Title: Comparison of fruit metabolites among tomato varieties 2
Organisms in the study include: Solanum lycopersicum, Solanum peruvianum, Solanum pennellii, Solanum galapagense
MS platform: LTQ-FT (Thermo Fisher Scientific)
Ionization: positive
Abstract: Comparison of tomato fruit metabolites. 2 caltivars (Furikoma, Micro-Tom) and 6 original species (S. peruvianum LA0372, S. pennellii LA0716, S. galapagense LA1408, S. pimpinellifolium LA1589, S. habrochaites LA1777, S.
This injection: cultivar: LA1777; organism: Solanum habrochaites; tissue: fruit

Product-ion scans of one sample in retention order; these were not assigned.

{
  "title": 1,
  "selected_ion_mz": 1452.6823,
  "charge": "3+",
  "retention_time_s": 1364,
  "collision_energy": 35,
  "peakList": [[1295.6261, 53], [1349.4248, 68], [1354.9989, 54], [1355.8555, 70], [1360.8761, 55], [1370.1732, 76], [1376.3107, 213], [1387.3228, 75], [1393.0963, 73], [1396.2401, 135], [1398.5569, 82], [1399.1715, 111], [1402.1339, 179], [1402.9883, 56], [1404.6068, 132], [1408.1418, 401], [1413.9224, 999], [1414.6754, 79]]
}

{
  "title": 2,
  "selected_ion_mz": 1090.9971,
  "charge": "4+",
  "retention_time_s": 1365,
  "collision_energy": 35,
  "peakList": [[1023.7332, 101], [1028.8882, 119], [1029.6970, 118], [1053.2178, 272], [1055.2583, 99], [1057.4269, 352], [1061.5122, 387], [1062.1482, 144], [1355.1576, 142], [1361.2800, 170], [1372.0748, 253], [1377.5525, 578], [1397.6656, 140], [1403.6570, 278], [1409.0573, 207], [1410.1156, 154], [1415.0062, 999], [1415.7715, 883]]
}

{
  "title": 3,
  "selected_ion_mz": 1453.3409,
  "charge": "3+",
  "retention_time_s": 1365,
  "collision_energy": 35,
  "peakList": [[1333.9725, 76], [1345.3354, 106], [1359.4645, 100], [1365.2244, 117], [1370.0645, 92], [1371.0925, 245], [1376.5935, 242], [1393.5603, 138], [1396.9738, 126], [1399.5149, 279], [1402.4716, 394], [1403.2294, 203], [1405.0267, 185], [1408.4224, 590], [1409.2708, 261], [1414.2588, 999], [1414.8610, 312], [1416.7977, 84]]
}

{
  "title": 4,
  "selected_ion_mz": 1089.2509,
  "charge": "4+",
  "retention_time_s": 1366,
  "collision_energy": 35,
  "peakList": [[1028.0116, 104], [1032.7104, 91], [1045.4730, 179], [1047.6479, 76], [1049.5614, 191], [1052.2648, 189], [1054.0875, 102], [1056.5160, 259], [1060.5660, 85], [1061.2139, 262], [1370.2701, 77], [1371.2405, 70], [1376.5267, 604], [1381.2739, 82], [1402.7153, 135], [1408.2535, 136], [1414.2533, 999], [1415.0956, 70]]
}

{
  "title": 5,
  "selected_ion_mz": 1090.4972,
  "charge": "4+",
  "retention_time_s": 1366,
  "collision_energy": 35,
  "peakList": [[1049.9265, 91], [1052.3535, 207], [1054.8892, 95], [1057.1060, 134], [1061.4130, 250], [1329.3450, 92], [1360.2465, 165], [1365.2650, 77], [1371.1761, 148], [1376.7621, 128], [1377.4843, 188], [1397.3668, 130], [1402.8383, 91], [1405.2863, 120], [1408.8999, 360], [1409.5681, 189], [1414.6281, 999], [1415.3783, 431]]
}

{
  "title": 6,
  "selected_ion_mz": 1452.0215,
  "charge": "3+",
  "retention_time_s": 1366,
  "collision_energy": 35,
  "peakList": [[1332.7700, 135], [1336.0967, 54], [1353.6407, 57], [1364.9336, 65], [1370.1986, 98], [1376.3669, 265], [1387.2279, 62], [1392.7534, 80], [1396.0916, 69], [1396.9186, 63], [1399.2112, 140], [1402.0420, 199], [1402.7491, 151], [1404.5612, 157], [1407.7570, 186], [1408.4028, 426], [1413.8751, 999], [1414.7186, 297]]
}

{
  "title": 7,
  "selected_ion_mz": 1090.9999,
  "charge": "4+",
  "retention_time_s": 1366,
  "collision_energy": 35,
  "peakList": [[1039.4233, 46], [1050.1382, 122], [1052.8047, 97], [1054.6667, 160], [1057.2341, 297], [1061.7570, 274], [1360.2465, 54], [1365.7780, 86], [1368.0458, 47], [1371.4110, 80], [1372.3206, 54], [1377.1311, 140], [1377.7852, 182], [1402.9749, 51], [1409.0363, 110], [1409.6868, 57], [1414.6731, 109], [1415.3116, 999]]
}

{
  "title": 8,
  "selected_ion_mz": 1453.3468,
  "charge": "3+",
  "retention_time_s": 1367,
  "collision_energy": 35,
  "peakList": [[1342.8667, 132], [1371.0741, 189], [1376.7020, 238], [1380.8831, 96], [1382.2424, 105], [1387.6707, 121], [1388.6777, 86], [1393.3228, 131], [1394.1115, 92], [1399.1484, 159], [1399.9150, 146], [1402.3795, 208], [1403.0314, 217], [1405.0092, 304], [1408.1079, 174], [1408.7832, 736], [1414.1006, 616], [1414.7186, 999]]
}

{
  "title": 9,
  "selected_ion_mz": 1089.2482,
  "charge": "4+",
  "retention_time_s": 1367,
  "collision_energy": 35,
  "peakList": [[1024.0819, 44], [1028.3861, 63], [1032.9811, 55], [1049.8760, 49], [1052.1511, 108], [1053.8368, 147], [1056.4939, 175], [1060.9576, 221], [1338.5087, 72], [1358.9164, 37], [1359.6920, 104], [1370.7388, 148], [1376.5219, 430], [1396.8700, 61], [1402.5846, 72], [1405.1154, 64], [1408.3767, 205], [1414.1931, 999]]
}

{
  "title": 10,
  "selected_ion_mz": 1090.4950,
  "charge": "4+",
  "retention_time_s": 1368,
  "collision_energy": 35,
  "peakList": [[1028.6208, 101], [1050.1699, 82], [1052.7745, 218], [1054.2539, 127], [1057.1492, 264], [1061.0768, 207], [1061.7714, 271], [1354.4896, 116], [1365.5007, 103], [1370.9736, 127], [1371.7855, 140], [1376.6664, 262], [1377.3090, 462], [1404.9521, 80], [1408.7677, 130], [1409.4670, 217], [1414.6398, 999], [1415.4054, 556]]
}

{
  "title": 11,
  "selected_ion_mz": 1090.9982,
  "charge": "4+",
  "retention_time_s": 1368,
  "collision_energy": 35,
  "peakList": [[1025.1125, 106], [1033.4811, 91], [1050.2683, 94], [1052.9519, 352], [1054.5537, 209], [1057.1243, 409], [1057.8987, 143], [1061.7831, 374], [1356.6425, 95], [1365.7230, 150], [1371.3287, 130], [1372.0725, 236], [1377.4080, 644], [1403.7479, 103], [1409.2863, 462], [1410.1312, 101], [1414.9766, 999], [1415.7762, 583]]
}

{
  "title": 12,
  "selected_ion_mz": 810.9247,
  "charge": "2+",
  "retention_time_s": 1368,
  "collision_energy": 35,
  "peakList": [[666.0504, 140], [679.8331, 267], [680.4654, 270], [722.6075, 107], [727.8248, 44], [736.5790, 999], [737.5379, 69], [788.0903, 185], [793.1849, 80], [793.9577, 28], [801.6417, 30], [994.3535, 44], [1065.4685, 63], [1066.4775, 40], [1164.4958, 186], [1165.5466, 84], [1221.5372, 67], [1222.6306, 37]]
}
